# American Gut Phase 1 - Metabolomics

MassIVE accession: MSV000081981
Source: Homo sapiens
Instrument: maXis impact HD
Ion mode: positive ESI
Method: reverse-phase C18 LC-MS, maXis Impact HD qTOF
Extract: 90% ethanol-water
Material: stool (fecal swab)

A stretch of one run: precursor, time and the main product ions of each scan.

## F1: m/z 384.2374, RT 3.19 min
peak_mz: 80.0553 86.0955 87.0431 89.0592 90.0630 102.0690 124.0811 133.0849 134.0887 142.0901 144.0783 155.0992 177.1105 188.1025 199.1252 219.1194 221.1391 243.1528 265.1647 327.2038 381.6916 382.2003
Abundance: 15 3 3 100 6 12 7 93 11 4 7 30 42 4 13 4 8 4 8 4 3 7

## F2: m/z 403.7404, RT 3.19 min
peak_mz: 89.0583 127.0349 133.0623 133.0853 134.0897 144.0771 166.0918 177.1105 178.1129 188.1030 210.1153 218.1021 221.1362 232.1305 254.1457 271.0931 384.2426 384.7433 393.7448 395.2270 395.7291 402.1986
Abundance: 100 14 15 80 12 10 51 36 11 43 38 15 25 28 16 17 15 14 10 37 29 9

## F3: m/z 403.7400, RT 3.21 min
peak_mz: 89.0592 133.0855 144.0777 166.0906 177.1117 178.1121 188.1019 199.1241 210.1170 221.1380 232.1283 243.1517 254.1375 271.0933 289.1061 381.1964 384.2351 384.7430 385.1343 395.2226 395.7275 396.2251
Abundance: 100 77 40 30 70 12 45 20 42 20 28 13 13 13 12 14 24 25 11 38 31 11

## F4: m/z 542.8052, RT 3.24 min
peak_mz: 89.0596 133.0848 137.0599 177.1104 189.0413 191.0735 199.0942 243.1222 261.1288 305.1623 327.1898 435.2618 437.2277 494.7748 499.2449 523.3030 523.8039 524.3082 531.8211 534.2964 534.8021 535.3018
Abundance: 100 94 16 57 20 15 25 15 28 26 23 16 23 21 17 36 16 35 22 83 50 23

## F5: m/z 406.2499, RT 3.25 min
peak_mz: 80.0548 87.0456 89.0599 102.0681 124.0807 133.0849 134.0905 144.0786 155.0985 166.0942 168.1064 175.0947 177.1124 178.1122 199.1254 221.1384 223.1103 239.1482 243.1525 266.0734 309.1150 403.7140
Abundance: 13 12 98 14 12 85 7 13 26 13 11 12 100 7 19 23 6 7 6 6 6 10

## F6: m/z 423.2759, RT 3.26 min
peak_mz: 89.0605 124.0779 133.0855 144.0767 155.1011 177.1096 180.1038 188.0994 199.1248 207.0519 210.1175 221.1367 232.1372 243.1544 254.1431 277.0988 406.2523 414.7563 417.2397 417.7372 421.2243 421.7177
Abundance: 91 14 100 19 11 34 16 28 21 17 20 29 12 10 14 11 38 16 38 15 13 11

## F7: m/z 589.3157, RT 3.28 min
peak_mz: 89.0615 95.0485 133.0840 175.1009 177.1115 189.0399 199.0925 243.1256 261.1366 265.1699 327.2027 331.1672 360.2048 371.1978 564.2907 578.3223 578.8193 579.3188 586.3060 586.8112 587.3161 589.3133
Abundance: 11 5 24 6 20 5 5 7 6 6 6 6 7 7 10 20 16 12 41 34 7 100

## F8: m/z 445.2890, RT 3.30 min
peak_mz: 89.0588 133.0855 166.0887 177.1131 188.1086 199.1257 210.1171 221.1384 232.1279 239.1392 243.1462 254.1404 406.2525 417.2397 428.2674 428.7648 429.2798 437.2839 439.2583 439.7474 443.2419 443.7400
Abundance: 64 100 21 41 25 21 19 27 24 15 24 20 16 12 49 29 28 14 40 17 33 23

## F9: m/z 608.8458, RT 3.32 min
peak_mz: 87.0425 89.0599 133.0852 177.1114 277.0956 343.1629 344.1717 349.1748 419.2299 481.2602 578.3181 589.3442 589.8473 590.3482 597.8607 598.3627 598.8576 600.3348 600.8376 601.3348 606.3675 607.2998
Abundance: 13 42 90 15 10 14 15 11 9 10 9 21 29 14 27 25 9 100 55 40 14 18

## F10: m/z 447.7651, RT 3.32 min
peak_mz: 89.0594 133.0856 144.0766 166.0899 177.1119 188.1026 189.0456 197.1470 199.1251 210.1164 221.1369 232.1288 276.1560 287.1755 314.1177 424.1330 428.2683 431.1841 437.2712 439.2634 439.7546 445.2588
Abundance: 85 100 25 37 26 32 16 12 10 24 16 20 31 12 10 13 18 10 15 36 22 16

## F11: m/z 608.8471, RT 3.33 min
peak_mz: 89.0588 133.0851 177.1120 243.1229 261.1330 287.1506 305.1588 343.1644 349.1835 393.2077 437.2370 556.8167 589.3441 589.8469 597.8560 598.3594 598.8611 600.3367 600.8337 601.3386 606.3723 607.3102
Abundance: 58 46 28 13 10 13 21 14 15 22 10 9 18 30 29 20 10 100 74 41 12 25

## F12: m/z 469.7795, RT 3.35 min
peak_mz: 89.0597 133.0855 166.0888 177.1123 188.1019 210.1162 218.0950 221.1389 232.1277 243.1578 254.1423 265.1646 276.1607 287.1775 450.2792 450.7751 458.7877 459.2857 459.7919 461.2038 461.2647 461.7693
Abundance: 100 91 29 43 43 28 10 21 43 9 12 13 9 12 22 15 16 12 10 10 67 19

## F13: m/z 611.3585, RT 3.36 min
peak_mz: 89.0597 133.0857 155.0735 175.0907 177.1147 221.1369 239.1467 272.1500 283.1739 327.2071 343.1647 344.1708 345.1753 393.2115 437.2408 438.2393 470.2578 600.3394 600.8405 608.3136 608.8272 609.3339
Abundance: 85 100 11 14 26 16 11 14 20 11 23 25 11 11 14 12 13 36 15 44 57 57

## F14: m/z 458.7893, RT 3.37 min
peak_mz: 80.0558 87.0455 89.0598 103.0401 117.0947 133.0847 155.0987 166.0907 177.1110 191.0903 199.1276 210.1228 221.1393 239.1444 243.1532 379.6510 416.2755 439.5296 443.2755 450.2896 456.3010 457.2322
Abundance: 12 22 69 12 10 100 14 13 32 9 9 15 10 14 18 9 10 8 9 17 12 30

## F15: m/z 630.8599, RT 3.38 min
peak_mz: 89.0590 95.0505 133.0856 177.1116 239.1460 243.1241 277.0934 305.1586 331.1731 343.1617 437.2398 481.2593 582.3256 611.3519 611.8615 619.8729 620.3735 620.8847 622.3478 622.8494 623.3553 623.8441
Abundance: 69 12 95 54 14 15 12 19 15 17 18 25 14 26 28 47 14 14 100 71 35 18

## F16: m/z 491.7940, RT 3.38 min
peak_mz: 89.0592 131.0697 133.0857 144.0773 155.1015 166.0871 177.1133 188.1038 199.1225 210.1144 219.1250 221.1361 232.1285 254.1400 472.2988 472.7891 480.7961 483.2812 483.7839 484.2838 489.2768 490.2805
Abundance: 81 18 77 32 19 31 62 39 17 42 18 40 24 19 30 20 16 100 30 39 16 20

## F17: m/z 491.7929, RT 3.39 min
peak_mz: 89.0591 133.0855 166.0904 177.1089 188.1026 210.1198 221.1370 232.1295 233.0689 254.1402 265.1616 276.1549 298.1735 439.2447 472.2527 472.3012 472.7923 480.8086 481.3036 483.2820 483.7816 490.2299
Abundance: 66 100 36 48 44 45 17 41 10 41 17 18 13 13 14 14 13 25 16 65 26 11

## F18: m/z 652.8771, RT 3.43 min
peak_mz: 87.0454 89.0579 111.0431 133.0859 137.0574 175.0987 177.1131 178.1241 199.0984 233.0664 239.1576 255.0892 285.1312 287.1653 349.1895 463.2571 633.3776 633.8679 641.8879 642.3875 644.3594 644.8624
Abundance: 24 75 18 100 12 12 41 15 15 16 18 15 17 12 19 22 20 13 22 17 42 32

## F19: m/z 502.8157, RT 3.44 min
peak_mz: 88.0517 89.0599 90.0630 133.0847 166.0909 175.1097 177.1116 188.1019 199.0923 210.1179 221.1398 232.1343 243.1513 259.1464 289.1214 353.2160 367.2056 379.8484 397.2548 491.1490 495.7960 501.2552
Abundance: 9 100 9 83 29 14 29 16 10 21 35 20 20 11 9 13 10 9 11 11 10 15

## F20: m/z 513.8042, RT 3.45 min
peak_mz: 89.0602 103.0741 103.9896 117.0889 124.0811 133.0849 177.1107 188.1067 196.1315 210.1135 221.1372 232.1249 250.0310 265.1589 298.1823 323.1684 331.1855 494.2895 502.8060 505.2883 511.3261 513.8118
Abundance: 87 13 13 17 30 100 34 51 13 38 12 14 12 12 13 12 12 14 38 25 23 27

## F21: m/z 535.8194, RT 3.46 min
peak_mz: 89.0587 133.0845 144.0785 155.0976 166.0889 177.1116 180.1015 199.1285 210.1158 221.1356 232.1265 254.1430 276.1531 309.1929 320.1798 524.8190 525.3318 527.3114 527.8080 533.3394 533.8505 534.2213
Abundance: 77 100 18 14 17 32 36 23 32 20 15 29 25 13 12 23 22 43 41 13 18 13

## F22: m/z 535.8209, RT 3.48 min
peak_mz: 89.0590 133.0851 144.0787 166.0893 177.1111 188.1036 193.0502 210.1172 219.1245 221.1398 232.1292 243.1476 254.1403 276.1539 298.1633 516.3076 524.8319 525.3383 527.3072 527.8051 533.2106 533.3511
Abundance: 72 100 16 16 54 36 22 30 16 32 23 16 39 15 15 18 39 28 75 31 20 17

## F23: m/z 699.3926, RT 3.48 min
peak_mz: 89.0599 131.0635 133.0854 177.1107 180.1013 261.1332 327.1959 349.1750 393.2106 398.6944 437.2372 481.2860 497.2323 503.2526 525.2942 567.7106 678.3788 688.3881 689.3879 696.3724 696.8855 697.3940
Abundance: 100 21 45 48 20 38 22 38 19 19 36 29 21 18 23 17 18 44 22 93 87 80

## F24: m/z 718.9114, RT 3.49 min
peak_mz: 89.0601 133.0871 177.1122 195.1264 233.0678 287.1525 419.2231 437.2361 481.2656 525.2788 698.3961 699.4083 699.9203 707.9292 708.4306 708.9301 710.4018 710.8998 711.4037 716.4306 716.9487 718.9059
Abundance: 55 57 19 11 13 16 13 13 12 16 10 17 11 24 19 10 70 18 22 12 21 100

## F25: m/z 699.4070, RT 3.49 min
peak_mz: 87.0422 89.0602 133.0849 177.1114 273.1177 332.1882 353.2038 375.2055 382.7308 419.2340 463.2595 473.2333 481.2562 526.2878 569.3094 577.4479 688.3881 688.8909 689.3989 696.3703 696.8837 697.3916
Abundance: 26 64 100 51 18 20 18 27 17 23 24 18 34 18 25 20 62 46 18 64 59 33

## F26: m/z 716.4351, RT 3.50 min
peak_mz: 89.0584 95.0477 133.0831 177.1110 215.0933 225.1138 239.1488 248.1741 251.0799 305.1583 321.1263 321.2031 393.1758 393.2104 482.2693 525.2930 707.9291 708.4262 708.9292 710.4085 710.9030 716.4398
Abundance: 45 26 63 19 20 19 24 21 20 19 21 19 19 31 27 19 33 36 41 100 46 37

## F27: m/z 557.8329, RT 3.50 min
peak_mz: 87.0455 89.0601 123.0848 133.0843 144.0770 166.0904 177.1120 188.1014 219.1224 221.1399 232.1332 243.1520 254.1438 298.1687 389.2744 546.8405 547.3416 547.8495 549.3207 549.8250 555.3533 557.8303
Abundance: 14 93 13 100 20 13 60 25 17 34 22 21 20 27 14 17 14 14 64 35 15 81

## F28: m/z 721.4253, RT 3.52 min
peak_mz: 87.0427 89.0599 133.0854 134.0864 145.0057 199.0941 251.0789 265.1544 338.2061 362.1981 440.1202 481.2657 498.1791 635.3301 655.3731 710.4142 710.8967 711.3995 712.4144 718.3754 718.8881 719.4138
Abundance: 26 83 53 19 14 21 22 13 18 16 18 19 15 14 17 39 34 20 13 31 100 60

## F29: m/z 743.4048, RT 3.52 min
peak_mz: 89.0596 133.0846 134.0898 177.1114 316.6798 349.1864 349.2187 384.0497 393.2022 437.2231 481.2628 519.2294 525.3009 558.3391 732.4221 732.9288 733.4248 740.2937 740.4030 740.9088 741.4167 743.4092
Abundance: 30 16 10 15 7 9 7 7 10 9 7 8 8 7 26 15 12 7 43 63 47 100

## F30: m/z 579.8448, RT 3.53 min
peak_mz: 89.0602 133.0873 144.0781 155.0985 166.0935 177.1094 178.1135 210.1141 221.1380 232.1283 233.0651 237.0748 243.1514 254.1402 568.8572 569.3625 571.3300 571.8437 577.3632 577.8702 578.3353 579.8444
Abundance: 62 64 13 15 16 38 19 14 14 18 15 18 15 18 26 29 28 20 16 28 14 100

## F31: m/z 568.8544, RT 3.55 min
peak_mz: 80.0545 89.0597 97.9485 117.0953 133.0844 144.0730 168.1083 177.1182 188.1025 199.1291 210.1166 221.1432 243.1561 265.1541 315.0462 442.1449 490.6884 521.2699 549.2919 566.3731 567.2872 568.8538
Abundance: 15 100 15 17 79 19 14 39 32 14 19 43 39 15 17 16 14 14 14 32 18 33

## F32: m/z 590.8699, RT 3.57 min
peak_mz: 87.0423 89.0591 90.0629 133.0853 134.0889 135.0857 155.1007 159.1248 177.1130 180.1011 188.1024 254.1437 265.1631 276.1694 298.1631 353.2127 468.1583 485.2062 538.3400 582.3524 582.8634 589.3085
Abundance: 12 61 13 100 11 12 14 10 36 13 18 28 27 9 11 10 10 10 10 18 10 27

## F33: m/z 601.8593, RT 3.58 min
peak_mz: 89.0590 133.0857 144.0782 177.1112 178.1145 188.1030 221.1148 221.1359 232.1318 254.1455 265.1630 276.1486 298.1592 582.8445 590.8630 591.3745 593.3437 593.8484 594.3533 599.3881 599.8756 601.8572
Abundance: 34 54 11 24 11 20 11 24 17 21 10 11 11 13 23 32 41 25 15 30 15 100

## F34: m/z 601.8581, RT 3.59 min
peak_mz: 87.0427 89.0606 124.0780 133.0857 134.0915 144.0796 177.1118 188.1047 230.1490 243.1512 411.0087 582.3583 590.8599 591.3735 593.2804 593.3419 593.8409 594.3448 599.2088 599.3864 600.3023 601.8577
Abundance: 21 39 13 100 15 20 39 13 14 13 12 20 16 12 17 33 13 13 18 16 22 58

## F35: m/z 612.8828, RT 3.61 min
peak_mz: 87.0427 89.0598 133.0868 177.1123 210.1177 221.1412 232.1268 276.1585 299.1393 344.1618 345.1724 353.2222 466.2368 468.2514 469.2592 609.3324 610.3193 610.3561 610.4109 610.8483 611.3306 612.8747
Abundance: 18 91 57 100 19 32 16 22 16 17 17 17 25 33 20 19 14 18 17 17 49 22

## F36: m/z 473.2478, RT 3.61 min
peak_mz: 124.0755 139.0413 140.0481 141.0966 168.0653 168.1033 180.1017 181.1054 196.1255 275.1633 293.1752 303.1307 303.1675 304.1702 331.1614 345.1296 345.1895 347.1589 348.1622 432.0560 471.2429 473.2486
Abundance: 4 2 2 2 10 5 100 21 2 3 2 2 25 8 2 3 2 37 8 2 3 13

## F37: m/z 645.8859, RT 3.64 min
peak_mz: 89.0599 133.0841 144.0766 164.0815 177.1136 221.1411 287.1488 327.1294 395.7456 419.0755 515.8322 626.3337 634.8997 635.3918 637.3783 637.8685 643.2585 643.4088 643.9117 644.0015 644.3106 645.8822
Abundance: 75 68 24 18 49 39 29 27 19 19 25 18 32 64 99 35 35 67 92 48 18 100

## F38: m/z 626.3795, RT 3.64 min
peak_mz: 89.0584 133.0852 177.1071 221.1368 229.9215 243.1518 243.9406 245.9370 246.9221 274.9319 287.9443 289.9425 331.9525 333.9467 414.9822 466.2309 541.0076 559.0159 592.3137 622.0308 623.0320 624.0332
Abundance: 7 11 3 8 3 4 4 8 4 3 6 6 3 3 3 4 7 4 3 5 100 27

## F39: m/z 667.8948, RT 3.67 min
peak_mz: 89.0592 133.0871 177.1115 188.1031 230.1393 252.1668 277.0948 327.1331 339.7179 376.1306 400.1307 651.3118 656.9011 657.3970 657.9183 659.3751 660.1194 660.3857 664.3023 665.4193 665.9211 667.8973
Abundance: 47 40 27 26 16 16 15 16 16 17 16 18 24 20 25 30 19 18 18 40 20 100

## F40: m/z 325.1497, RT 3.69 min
peak_mz: 123.0441 124.0799 126.0904 131.0910 133.0870 160.1100 168.1117 172.9758 180.9866 202.0842 215.1934 225.8942 244.0637 254.0716 281.0602 285.1115 289.1743 293.7627 294.1149 299.0878 305.9938 323.1068
Abundance: 49 51 75 57 45 46 64 35 36 62 51 39 42 45 41 42 62 100 43 48 48 52

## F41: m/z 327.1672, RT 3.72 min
peak_mz: 98.9822 107.0872 144.8822 147.0692 161.0583 177.1330 181.0986 191.0918 200.1377 202.0826 203.0883 247.2083 262.0407 263.1124 273.1856 280.1514 285.2951 316.0285 320.3835 325.1436 325.2675 327.1673
Abundance: 3 2 4 3 3 3 2 4 3 16 4 3 2 3 2 2 3 2 2 6 3 100

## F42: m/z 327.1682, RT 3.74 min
peak_mz: 86.0954 95.0866 139.0057 147.0406 147.0615 147.0810 175.9605 179.0363 196.1204 202.0812 203.0841 209.0740 222.0661 233.0436 277.0891 283.1798 291.1571 305.2946 308.1933 311.0890 325.1546 327.1687
Abundance: 4 4 4 6 5 4 4 5 4 7 4 4 6 6 5 4 4 5 5 4 11 100

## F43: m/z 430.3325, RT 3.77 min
peak_mz: 116.0686 128.0691 129.0679 157.0263 160.1180 183.1123 184.1055 191.1177 209.1171 216.1002 255.2093 298.1102 300.1024 309.1911 320.2464 377.2185 390.0307 410.2299 421.7479 428.1138 428.3397 430.3350
Abundance: 9 14 8 9 8 8 9 8 8 10 11 8 9 9 9 9 8 10 15 8 12 100

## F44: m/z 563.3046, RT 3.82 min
peak_mz: 86.0972 89.0605 175.0204 180.1026 201.1079 204.0885 215.0319 215.1220 217.1241 234.1439 375.1834 409.0966 486.7851 504.2469 525.3273 543.3341 548.3069 560.3734 561.2668 561.3221 561.6412 563.3029
Abundance: 1 1 1 1 2 1 1 1 1 1 1 1 1 1 1 2 1 1 1 2 1 100

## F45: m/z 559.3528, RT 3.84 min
peak_mz: 84.0830 89.0598 133.0859 148.0468 152.1078 171.1016 177.1144 215.1285 216.1316 221.1386 259.1552 265.1632 303.1783 347.2016 432.1697 435.2610 523.3115 524.3164 541.3182 542.3235 557.8087 559.3508
Abundance: 3 4 3 4 3 3 8 100 9 4 20 3 9 6 3 4 12 13 12 5 6 11

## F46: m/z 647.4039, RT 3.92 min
peak_mz: 89.0581 133.0802 171.1004 177.1114 197.1156 215.1281 216.1332 241.1418 259.1606 260.1626 303.1781 304.1819 329.1889 347.2006 417.3265 461.1912 479.2983 611.3640 629.3730 630.3824 644.0203 647.3989
Abundance: 8 6 6 6 7 100 19 6 21 5 17 5 3 6 4 4 4 10 17 12 5 38

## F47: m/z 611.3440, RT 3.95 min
peak_mz: 124.0780 133.0981 169.1524 177.1127 180.1021 181.1055 182.0890 255.8278 287.1414 303.1719 304.1728 339.1591 342.0047 375.2974 466.2203 484.2354 487.2528 549.2495 591.2976 609.3304 609.3758 611.3434
Abundance: 12 5 6 5 92 18 7 5 11 100 31 7 7 6 5 13 7 6 6 12 8 13

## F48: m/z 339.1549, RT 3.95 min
peak_mz: 94.0631 116.0769 126.0443 126.0974 135.1198 177.1572 190.1089 192.0861 196.0122 212.0774 221.1130 229.9157 235.1768 272.7355 301.0685 315.1087 319.1929 320.1687 332.1457 336.1905 337.1234 339.1565
Abundance: 7 9 8 7 9 10 10 8 7 10 7 7 10 10 7 12 8 7 7 7 9 100

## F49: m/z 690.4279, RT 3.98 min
peak_mz: 109.0978 133.0846 165.0629 177.1097 215.1283 216.1299 243.1374 259.1537 303.1747 387.0950 435.2558 466.9664 531.1602 568.6353 581.2200 591.3868 626.0763 644.6909 666.0113 673.4133 687.3519 690.4315
Abundance: 7 12 7 12 100 20 7 28 8 7 13 9 7 7 7 8 7 7 7 12 8 77

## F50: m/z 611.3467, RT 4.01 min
peak_mz: 121.0895 164.0681 180.1016 181.1039 182.0842 183.0796 214.1479 244.0985 287.1364 288.1447 303.1752 304.1769 305.1828 306.1890 339.1927 382.7177 484.2421 485.2454 583.7789 609.2410 609.3379 611.3422
Abundance: 4 4 100 10 3 3 3 3 7 2 32 5 16 4 3 3 11 6 3 3 10 15

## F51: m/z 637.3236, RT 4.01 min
peak_mz: 168.9395 180.1031 193.1375 221.0882 231.0859 293.2052 303.1716 329.1347 343.1740 344.1721 347.1555 348.1674 354.1089 405.3675 465.2284 468.2415 478.6581 536.7289 591.3257 602.0222 635.3555 637.3237
Abundance: 9 100 9 9 11 9 58 12 17 17 39 11 9 11 11 26 15 16 11 9 11 16

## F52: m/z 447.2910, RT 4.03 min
peak_mz: 131.0865 155.0631 156.0993 173.0615 180.1048 187.1479 200.0798 250.9536 255.0874 255.2231 262.1053 273.2304 296.1799 330.9632 379.1088 428.2729 428.3178 430.3330 431.3358 445.0402 445.2715 447.2951
Abundance: 4 4 5 4 4 5 4 4 4 6 4 5 3 4 4 5 14 44 12 4 6 100

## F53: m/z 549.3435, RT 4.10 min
peak_mz: 167.0699 177.1118 179.1647 185.1290 225.1394 227.1512 271.1385 275.1091 283.1373 299.1751 300.1790 301.1906 330.1925 339.2079 424.2562 425.2572 434.2647 444.1240 503.3264 505.2722 547.3093 549.3442
Abundance: 7 14 8 7 12 9 9 9 8 82 62 7 8 8 7 10 6 7 7 7 100 42

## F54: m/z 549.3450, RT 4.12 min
peak_mz: 95.0864 145.1061 199.1328 211.1184 225.1398 226.1492 241.1648 243.1534 271.1468 284.9939 299.1733 299.2513 300.1811 301.1860 315.1608 337.1140 424.2583 425.2805 499.2762 547.3101 547.3647 549.3370
Abundance: 11 12 41 10 27 11 15 9 13 10 97 12 87 17 9 10 34 9 10 100 22 53

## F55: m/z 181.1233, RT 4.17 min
peak_mz: 87.9414 97.9716 107.0850 115.0593 120.0817 135.1113 148.0444 151.0849 163.1117 181.1204
Abundance: 8 17 8 10 13 18 9 5 7 100

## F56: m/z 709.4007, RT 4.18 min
peak_mz: 82.9099 144.0902 151.0709 165.0666 192.0701 222.9975 225.1837 269.1535 313.1531 321.1671 344.2351 417.9561 418.1341 463.3081 509.1752 544.1484 566.4089 593.3235 703.3732 706.4616 707.2969 709.3989
Abundance: 7 9 6 6 8 6 11 6 7 6 7 7 7 6 6 6 7 6 6 8 8 100

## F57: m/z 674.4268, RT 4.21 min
peak_mz: 99.0798 133.0827 150.0533 165.0175 180.0991 197.1044 199.1321 217.0773 218.1206 242.1416 254.1359 297.1238 302.1361 428.2338 520.2590 525.4188 544.6893 554.2001 607.9842 654.4412 672.2410 674.4294
Abundance: 10 20 11 19 13 11 100 11 11 10 16 13 11 10 12 13 10 10 10 13 11 86

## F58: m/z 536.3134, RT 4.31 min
peak_mz: 89.0506 97.1021 110.0994 135.1168 146.1124 172.1128 175.1520 231.1005 306.1319 309.1564 313.2000 424.2085 430.2543 471.1756 502.2224 507.8201 517.3110 533.2224 533.2844 533.3788 534.2880 536.3059
Abundance: 10 12 15 10 11 11 16 12 11 19 12 11 12 12 12 11 14 13 11 16 18 100

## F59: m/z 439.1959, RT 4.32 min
peak_mz: 92.0633 93.0689 95.0872 129.0918 171.1127 188.1409 189.1260 199.1387 239.1647 264.2256 305.2026 313.2067 365.2994 379.1317 379.1655 381.1706 394.1519 401.2265 401.3125 437.1827 437.2322 439.1968
Abundance: 11 10 13 12 10 11 14 16 12 10 13 11 12 12 15 10 10 13 12 26 11 100

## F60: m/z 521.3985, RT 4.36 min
peak_mz: 129.1049 147.1108 168.1077 182.0578 274.1424 302.1125 309.2212 321.2014 339.2643 418.1782 427.2087 475.1063 485.3749 486.3819 503.3813 518.3112 518.3601 519.2149 519.2926 519.3314 519.3748 521.3933
Abundance: 13 13 15 11 10 9 9 11 10 11 12 12 23 13 31 16 13 11 13 14 19 100

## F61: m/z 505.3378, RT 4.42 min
peak_mz: 81.0691 118.0882 123.0764 124.0768 137.1018 147.1571 212.0779 226.1668 233.1153 250.1761 257.0264 264.0611 315.1669 339.2715 342.1067 453.1660 453.2664 454.3395 485.3645 487.3270 503.3343 505.3336
Abundance: 5 12 4 4 5 4 4 5 5 4 4 4 6 5 4 4 4 6 4 6 5 100

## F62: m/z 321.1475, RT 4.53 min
peak_mz: 99.0089 105.9627 107.0684 121.0986 143.0850 174.0980 175.0956 182.1070 183.1735 187.1384 233.0767 235.0878 241.1736 279.0578 279.1506 287.1595 297.0735 299.1426 300.7875 300.8844 319.2152 321.1468
Abundance: 7 7 7 8 8 8 13 10 9 11 7 8 7 8 9 12 7 13 10 10 7 100

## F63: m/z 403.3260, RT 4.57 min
peak_mz: 385.3090 400.3590 401.2775 401.3617 403.3251
Abundance: 9 18 2 100 4
